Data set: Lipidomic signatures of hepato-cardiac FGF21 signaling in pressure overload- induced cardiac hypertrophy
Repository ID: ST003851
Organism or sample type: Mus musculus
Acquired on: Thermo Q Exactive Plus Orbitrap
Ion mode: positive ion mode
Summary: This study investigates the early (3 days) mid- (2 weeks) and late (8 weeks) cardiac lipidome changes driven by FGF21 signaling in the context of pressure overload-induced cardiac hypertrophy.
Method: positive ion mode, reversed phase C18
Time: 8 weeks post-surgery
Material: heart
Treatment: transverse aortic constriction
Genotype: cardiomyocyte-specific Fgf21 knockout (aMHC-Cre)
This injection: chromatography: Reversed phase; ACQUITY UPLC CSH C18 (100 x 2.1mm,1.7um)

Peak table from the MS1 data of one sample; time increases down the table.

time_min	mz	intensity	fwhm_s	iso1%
14.78	193.0974	7.5e5	63	-
14.81	293.2448	6.8e5	13	-
14.81	236.1398	6.7e5	20	-
14.81	236.2121	6.2e5	18	-
14.84	817.7236	8.7e5	7	-
14.84	321.2537	7.3e5	36	-
14.91	223.1554	7.6e5	89	-
14.91	396.3323	7.5e5	7	-
14.91	529.4151	6.3e5	16	-
14.91	313.2121	6.1e5	25	-
14.94	173.1077	7.0e5	25	-
14.94	233.1287	6.0e5	22	-
14.97	275.1755	6.6e5	9	-
14.97	157.0973	6.3e5	22	-
15.00	178.1076	7.7e5	137	-
15.02	269.1761	6.7e5	14	-
15.02	155.1545	6.6e5	36	-
15.08	224.1869	6.9e5	27	-
15.11	188.1647	6.3e5	20	-
15.15	170.1371	7.2e5	39	-
15.18	335.2442	7.6e5	38	-
15.21	183.1213	7.6e5	333	-
15.30	154.1422	8.1e5	131	-
15.32	276.2263	8.3e5	30	-
15.32	173.1076	7.8e5	9	-
15.32	187.1232	7.5e5	38	-
15.39	254.1499	9.8e5	192	-
15.39	163.0868	8.8e5	58	-
15.39	152.1265	8.8e5	36	-
15.39	310.2238	8.6e5	14	-
15.39	304.2020	8.5e5	120	-
15.39	307.2492	8.3e5	124	-
15.39	307.2128	8.2e5	45	-
15.39	178.0864	7.5e5	14	-
15.39	279.1815	7.3e5	36	-
15.39	259.1653	7.0e5	23	-
15.41	223.1554	8.2e5	92	-
15.41	305.2448	7.9e5	13	-
15.41	208.1527	7.8e5	70	-
15.41	157.0973	6.4e5	14	-
15.45	300.2070	8.7e5	167	-
15.53	228.1344	7.3e5	65	-
15.56	245.1942	7.9e5	121	-
15.56	252.1788	7.4e5	66	-
15.62	209.1762	8.0e5	63	-
15.62	295.2492	6.7e5	21	-
15.62	238.1994	6.3e5	16	-
15.65	186.1280	1.0e6	358	-
15.65	209.1844	9.8e5	285	-
15.65	800.7255	9.8e5	9	-
15.65	255.1816	7.7e5	14	-
15.68	793.5727	9.8e5	109	-
15.68	261.2154	9.0e5	153	-
15.68	924.6480	8.7e5	28	-
15.68	300.2071	8.6e5	176	-
15.68	262.2027	7.8e5	16	-
15.68	396.3322	7.2e5	41	-
15.71	346.2967	8.2e5	25	-
15.77	200.1839	7.4e5	25	-
15.77	173.1077	7.0e5	9	-
15.80	152.1436	8.2e5	110	-
15.86	272.1758	7.1e5	18	-
15.89	308.1969	8.2e5	12	-
15.89	157.0973	6.7e5	16	-
15.92	307.2129	9.5e5	87	-
15.92	256.1656	9.4e5	71	-
15.92	266.1976	8.9e5	286	-
15.92	310.2240	8.6e5	27	-
15.92	262.2028	8.0e5	37	-
15.92	275.1755	7.8e5	28	-
15.92	236.2122	7.3e5	18	-
16.01	173.1077	7.7e5	9	-
16.01	265.1660	6.9e5	30	-
16.01	236.1398	6.7e5	16	-
16.10	185.2014	7.8e5	20	-
16.12	228.1345	7.4e5	21	-
16.15	284.2525	6.5e5	27	-
16.18	257.1497	5.9e5	16	-
16.21	197.2016	7.3e5	20	-
16.21	168.1215	6.9e5	29	-
16.21	396.3323	6.6e5	25	-
16.21	255.1816	6.4e5	32	-
16.30	233.1287	8.4e5	25	-
16.33	284.1969	7.2e5	20	-
16.36	268.2383	7.7e5	18	-
16.36	157.0973	6.0e5	14	-
16.42	155.1545	8.2e5	98	-
16.42	269.1762	7.9e5	14	-
16.42	924.6482	7.4e5	14	-
16.42	296.2445	6.9e5	11	-
16.45	160.0970	8.0e5	46	-
16.48	193.1612	7.4e5	27	-
16.48	262.1551	7.4e5	50	-
16.48	276.2264	7.3e5	46	-
16.54	178.1077	8.7e5	158	-
16.57	238.1439	8.9e5	190	-
16.60	284.2525	7.2e5	12	-
16.60	272.2122	6.0e5	21	-
16.66	257.1496	7.4e5	21	-
16.69	313.2121	7.5e5	28	-
16.72	197.1844	7.9e5	21	-
16.72	280.2382	7.2e5	48	-
16.72	152.1265	7.2e5	37	-
16.78	305.2224	6.8e5	14	-
16.84	157.1700	7.8e5	189	-
16.87	308.1968	7.2e5	41	-
16.87	263.1391	7.1e5	18	-
16.87	159.1130	7.0e5	30	-
16.93	236.2121	8.0e5	71	-
16.93	233.1287	6.6e5	66	-
16.93	171.1130	6.4e5	23	-
16.93	272.1970	6.3e5	35	-
16.95	228.1344	7.7e5	43	-
16.95	298.2125	6.9e5	23	-
16.99	163.1080	6.5e5	21	-
16.99	209.1762	6.2e5	7	-
16.99	168.1215	6.1e5	11	-
17.13	252.1788	7.9e5	28	-
17.13	238.2025	7.1e5	37	-
17.13	183.1573	6.9e5	43	-
17.16	263.1391	6.4e5	12	-
17.16	238.1800	6.1e5	23	-
17.19	242.1500	7.6e5	11	-
17.22	279.1816	7.6e5	99	-
17.22	272.1758	6.9e5	28	-
17.28	284.2122	8.6e5	145	-
17.31	221.2014	7.5e5	21	-
17.31	257.1496	7.4e5	14	-
17.31	297.2289	6.9e5	30	-
17.31	293.2459	6.4e5	19	-
17.34	285.3345	7.1e5	21	-
17.34	268.2383	6.6e5	7	-
17.40	313.2122	8.1e5	18	-
17.43	178.1592	9.5e5	520	-
17.43	242.1501	6.9e5	7	-
17.46	482.4057	7.1e5	12	-
17.49	291.2373	7.1e5	32	-
17.49	285.2174	6.2e5	25	-
17.52	298.2126	6.3e5	14	-
17.58	224.1869	6.4e5	25	-
17.66	236.1397	6.6e5	12	-
17.75	236.2122	7.8e5	65	-
17.75	285.3345	7.2e5	23	-
17.75	242.1500	6.8e5	23	-
17.75	238.1800	6.7e5	12	-
17.78	257.1497	7.3e5	39	-
17.84	793.5725	7.5e5	18	-
17.87	152.1436	7.4e5	12	-
17.90	256.1657	7.2e5	92	-
17.93	193.0974	9.1e5	176	-
17.93	702.6235	6.7e5	35	-
17.96	529.4151	6.8e5	23	-
18.02	304.2020	9.8e5	129	-
18.05	173.1077	8.4e5	121	-
18.05	157.1701	6.8e5	14	-
18.13	291.2374	8.3e5	11	-
18.13	209.1762	7.4e5	39	-
18.13	702.6235	6.3e5	28	-
18.13	198.1129	6.2e5	11	-
18.17	297.2289	6.8e5	19	-
18.20	396.3323	7.9e5	122	-
18.23	236.1398	6.9e5	42	-
18.23	263.1392	6.9e5	18	-
18.25	924.6481	8.0e5	53	-
18.25	331.2607	7.7e5	12	-
18.25	168.1215	7.5e5	21	-
18.25	322.2241	7.2e5	16	-
18.25	272.1758	7.1e5	35	-
18.25	299.1966	6.8e5	25	-
18.25	209.1844	6.8e5	10	-
18.31	154.1422	9.2e5	177	-
18.40	482.4057	7.6e5	41	-
18.40	279.1816	7.4e5	50	-
18.43	573.4410	9.3e5	354	-
18.43	307.2378	7.0e5	12	-
18.46	238.1074	9.2e5	371	-
18.46	214.1188	7.6e5	104	-
18.46	189.1318	7.5e5	25	-
18.46	269.1496	7.4e5	14	-
18.49	335.2918	7.8e5	62	-
18.55	185.1731	9.9e5	371	-
18.55	272.1970	8.3e5	74	-
18.55	183.1573	7.4e5	34	-
18.55	333.2839	7.3e5	34	-
18.58	330.2652	6.8e5	21	-
18.61	183.1213	9.4e5	193	-
18.61	159.1130	7.6e5	23	-
18.61	298.2125	7.2e5	14	-
18.61	178.1077	7.2e5	18	-
18.61	310.2126	7.0e5	32	-
18.64	178.0865	8.3e5	191	-
18.67	252.1789	9.9e5	78	-
18.67	208.1698	9.5e5	358	-
18.67	291.2373	8.0e5	20	-
18.70	155.1546	9.2e5	82	-
18.70	348.2952	8.3e5	60	-
18.70	173.1077	8.2e5	21	-
18.70	305.2450	7.8e5	36	-
18.70	331.2606	7.5e5	13	-
18.70	482.4057	6.6e5	14	-
